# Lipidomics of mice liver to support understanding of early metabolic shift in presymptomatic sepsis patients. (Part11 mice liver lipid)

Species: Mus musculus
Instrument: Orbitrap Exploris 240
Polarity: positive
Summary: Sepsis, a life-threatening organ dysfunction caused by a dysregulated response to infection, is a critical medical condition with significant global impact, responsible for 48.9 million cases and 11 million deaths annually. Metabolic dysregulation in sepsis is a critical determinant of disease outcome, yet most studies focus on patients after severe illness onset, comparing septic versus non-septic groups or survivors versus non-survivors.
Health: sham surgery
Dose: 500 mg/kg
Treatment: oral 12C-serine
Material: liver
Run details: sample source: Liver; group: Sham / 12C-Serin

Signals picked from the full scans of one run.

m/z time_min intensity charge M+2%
850.572 10.90 4.2e5 1 18
828.506 10.90 3.8e5 1 15
772.576 10.90 1.7e5 - -
918.474 10.90 1.7e5 1 -
425.786 10.90 1.7e5 - -
964.555 10.90 1.5e5 - -
858.597 10.90 1.4e5 - -
553.408 10.90 1.1e5 - -
794.608 10.91 5.3e5 1 -
896.570 10.91 2.9e5 1 -
203.086 10.91 1.8e5 - -
1489.103 10.91 1.6e5 - -
902.586 10.91 1.5e5 1 -
968.578 10.91 1.3e5 1 -
753.563 10.93 5.0e5 1 -
394.317 10.93 1.2e5 - -
838.630 10.97 1.2e6 - -
752.559 10.97 1.0e6 - -
771.572 10.97 5.4e5 - -
776.559 10.99 8.9e5 1 -
839.635 11.02 6.6e5 1 -
282.905 11.16 3.2e5 - -
807.573 11.16 1.8e5 - -
806.569 11.19 3.3e5 - -
232.928 11.26 1.5e5 - -
778.577 11.27 2.0e5 - -
710.572 11.36 1.1e5 - -
689.513 11.42 1.2e5 1 -
596.526 11.44 1.2e5 1 -
797.625 11.49 2.8e5 1 -
350.892 11.49 2.6e5 - -
772.621 11.49 1.3e5 - -
700.588 11.53 5.7e5 1 -
796.622 11.53 5.5e5 - -
862.632 11.53 1.3e5 1 -
999.636 11.54 2.5e5 1 50
714.603 11.54 1.9e5 1 18
782.569 11.55 8.6e5 1 -
822.639 11.57 1.1e5 - -
220.935 11.60 1.7e5 - -
226.891 11.61 1.2e5 - -
660.553 11.63 6.9e5 1 12
681.482 11.63 3.8e5 - -
766.611 11.63 1.9e5 1 -
708.512 11.65 9.1e5 1 -
665.508 11.65 4.4e5 1 12
688.585 11.65 2.8e5 1 -
663.454 11.67 9.4e5 1 11
794.569 11.67 5.1e5 - -
682.486 11.68 1.3e5 1 -
822.597 11.68 1.3e5 1 -
702.543 11.69 1.3e5 1 -
795.573 11.70 2.6e5 1 -
792.550 11.74 2.5e5 1 -
689.512 11.79 1.2e6 1 13
705.486 11.79 9.4e5 1 17
712.588 11.79 6.6e5 1 -
726.603 11.79 2.2e5 - -
622.541 11.80 1.2e5 1 -
727.607 11.82 1.3e5 - -
752.559 11.88 1.0e6 1 13
838.632 11.89 1.1e6 1 19
888.648 11.97 1.4e5 1 29
862.632 11.98 1.2e6 1 21
772.621 11.98 3.5e5 1 13
807.635 11.99 1.1e5 - -
759.637 12.00 8.7e5 1 15
630.546 12.00 1.6e5 - -
782.569 12.03 1.0e6 1 24
595.412 12.03 1.2e5 1 -
778.577 12.04 1.9e5 - -
301.216 12.06 2.3e5 - -
539.446 12.06 1.2e5 - -
740.266 12.22 1.1e5 - -
838.632 12.38 3.8e5 - -
605.455 12.40 3.3e5 1 21
589.480 12.41 5.3e5 1 10
584.525 12.41 3.8e5 - -
612.556 12.42 1.1e5 1 -
728.560 12.43 1.2e5 - -
585.528 12.44 1.6e5 - -
595.470 12.44 1.2e5 - -
641.503 12.45 2.7e5 - -
810.599 12.49 7.2e5 - -
617.514 12.49 1.4e5 1 -
676.588 12.50 5.4e5 1 12
690.603 12.50 1.8e5 1 -
833.650 12.50 1.3e5 1 -
872.569 12.51 1.7e5 1 -
754.575 12.51 1.4e5 - -
313.274 12.51 1.2e5 - -
791.626 12.52 4.7e5 - -
658.474 12.53 1.1e5 - -
811.603 12.54 3.7e5 - -
826.632 12.54 3.1e5 1 18
785.653 12.55 6.3e5 1 -
418.880 12.57 1.3e5 - -
707.500 12.62 1.2e5 - -
686.572 12.63 2.1e5 - -
691.529 12.63 1.3e5 1 -
665.511 12.74 1.0e6 1 12
681.485 12.74 7.8e5 1 15
610.541 12.75 8.5e5 - -
796.585 12.75 5.3e5 1 19
631.470 12.75 5.0e5 1 16
718.295 12.75 3.8e5 1 19
616.499 12.75 3.3e5 - -
214.918 12.76 2.7e5 - -
688.587 12.77 7.1e5 1 -
638.572 12.77 3.3e5 1 -
702.603 12.77 1.9e5 - -
661.560 12.80 6.4e5 - -
611.544 12.80 3.6e5 - -
770.569 12.81 1.7e5 - -
566.551 12.84 3.4e5 1 -
820.584 12.85 2.1e5 1 -
548.540 12.85 1.5e5 1 -
588.533 12.85 1.5e5 1 -
865.651 12.88 2.1e5 1 -
301.216 12.97 1.1e5 1 -
630.546 13.02 1.5e5 - -
611.608 13.03 1.3e5 - -
730.574 13.03 1.2e5 - -
686.572 13.04 2.5e5 1 -
691.529 13.04 2.0e5 1 -
707.499 13.04 1.6e5 - -
538.519 13.06 1.7e5 - -
936.568 13.06 1.2e5 - -
377.326 13.06 1.1e5 - -
724.037 13.07 1.8e5 - -
733.547 13.07 1.1e5 - -
683.482 13.08 3.7e5 - -
690.504 13.08 1.7e5 - -
677.466 13.09 8.9e5 1 -
593.514 13.09 7.9e5 1 -
745.454 13.09 4.9e5 1 -
864.646 13.09 4.6e5 - -
682.579 13.09 3.1e5 - -
624.556 13.09 2.8e5 - -
716.438 13.09 1.8e5 - -
543.340 13.09 1.6e5 - -
864.526 13.09 1.5e5 - -
711.398 13.09 1.5e5 - -
587.366 13.09 1.3e5 - -
313.274 13.10 1.1e6 - -
337.274 13.10 8.0e5 1 -
667.606 13.10 6.6e5 1 -
813.439 13.10 2.8e5 - -
822.601 13.10 2.7e5 - -
760.463 13.10 2.2e5 - -
717.872 13.10 2.1e5 - -
749.052 13.10 2.0e5 2 -
700.472 13.10 1.3e5 - -
263.237 13.10 1.3e5 - -
787.605 13.10 1.3e5 - -
762.273 13.10 1.2e5 - -
484.384 13.12 2.8e5 - -
846.032 13.12 2.3e5 - -
673.455 13.12 2.2e5 - -
684.487 13.12 1.9e5 - -
914.677 13.12 1.8e5 - -
756.055 13.12 1.7e5 2 -
394.353 13.12 1.4e5 - -
321.264 13.12 1.4e5 - -
602.448 13.12 1.4e5 - -
617.469 13.12 1.1e5 - -
794.458 13.13 2.4e5 - -
771.068 13.13 2.3e5 - -
558.422 13.13 1.8e5 - -
654.332 13.13 1.3e5 - -
789.203 13.14 2.2e5 - -
846.233 13.14 2.1e5 - -
868.641 13.14 1.7e5 - -
762.725 13.14 1.7e5 - -
767.229 13.14 1.5e5 - -
644.493 13.14 1.2e5 - -
794.331 13.15 3.2e5 - -
512.416 13.15 2.9e5 - -
781.825 13.15 2.9e5 - -
687.506 13.15 2.4e5 - -
440.358 13.15 2.4e5 - -
791.911 13.15 2.1e5 - -
514.395 13.15 2.1e5 - -
725.533 13.15 1.9e5 - -
824.652 13.15 1.5e5 - -
767.393 13.15 1.4e5 - -
1234.017 13.16 5.5e5 1 -
857.839 13.16 4.5e5 - -
758.056 13.16 4.4e5 - -
760.057 13.16 3.7e5 - -
776.193 13.16 3.1e5 - -
731.535 13.16 1.9e5 - -
600.468 13.16 1.6e5 - -
778.073 13.17 5.6e5 - -
710.520 13.17 5.0e5 - -
770.692 13.17 4.0e5 - -
784.242 13.17 3.1e5 - -
858.041 13.17 2.8e5 - -
775.066 13.17 2.5e5 - -
528.411 13.17 2.4e5 - -
